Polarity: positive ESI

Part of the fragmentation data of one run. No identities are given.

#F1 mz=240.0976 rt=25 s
61.040	7
80.049	3
86.096	5
87.055	4
89.060	3
98.060	3
108.044	3
113.964	4
120.012	3
122.027	2
126.055	6
133.040	5
138.055	2
151.984	5
164.082	3
170.056	3
176.082	47
179.081	2
180.895	2
181.026	12
194.092	46
195.095	3
196.072	3
204.077	8
210.087	10
222.088	31
223.091	2
240.101	100

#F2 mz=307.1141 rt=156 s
53.019	5
84.080	7
96.953	6
123.116	8
138.021	8
234.869	7
274.906	11
279.177	7
307.115	100

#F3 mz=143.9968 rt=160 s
56.965	6
70.013	2
79.018	22
84.960	100
88.023	16
97.008	3
99.044	4
102.970	29
120.024	5
120.981	17
121.966	10
122.019	24

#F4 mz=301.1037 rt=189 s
89.060	11
164.920	6
173.119	5
236.921	9
237.908	7
241.097	6
254.932	7
256.147	6
301.104	100

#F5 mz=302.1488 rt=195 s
84.960	6
90.977	4
146.060	6
154.084	8
160.112	6
167.106	5
181.062	4
188.107	29
209.117	21
232.145	3
241.097	6
249.148	8
255.113	9
256.095	28
258.161	14
267.158	21
283.107	13
302.149	100

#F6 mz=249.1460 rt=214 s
53.013	3
58.066	6
84.960	7
115.017	4
134.033	4
139.111	5
198.924	5
208.944	5
226.925	6
226.954	10
249.146	100

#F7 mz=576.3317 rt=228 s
68.054	5
126.022	100
136.959	5
140.860	5
205.905	6
208.064	7
210.955	7
234.238	6
337.251	19
462.268	28
480.276	36

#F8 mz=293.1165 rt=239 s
57.038	2
60.988	2
84.960	4
90.976	3
95.086	3
107.085	3
117.864	2
135.117	3
153.128	5
203.095	11
204.139	4
229.075	44
235.131	3
245.961	3
246.967	3
247.085	100
248.089	5
265.097	5
271.736	3

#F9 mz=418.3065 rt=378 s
90.055	25
114.066	4
132.077	100
418.307	22

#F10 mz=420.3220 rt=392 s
90.055	25
114.066	3
132.077	100
420.322	26

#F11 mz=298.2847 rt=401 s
60.056	100
298.285	23

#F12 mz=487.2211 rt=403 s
54.048	1
61.040	1
62.982	1
81.070	1
90.977	4
104.993	17
105.070	1
112.050	10
116.992	5
118.972	1
134.032	5
176.992	35
177.993	1
190.060	1
207.024	1
325.211	6
339.227	2
367.222	7
469.254	6
487.221	100

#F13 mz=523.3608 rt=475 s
86.096	2
104.107	7
184.074	10
243.121	1
523.360	100

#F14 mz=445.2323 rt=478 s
373.211	100
374.215	10
445.233	65

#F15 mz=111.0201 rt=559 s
88.004	73
89.002	16
97.009	100
105.878	6

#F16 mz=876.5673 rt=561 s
86.096	40
126.941	8
146.982	100
389.909	9
517.779	8
618.923	9
625.509	12
819.032	8
871.720	9
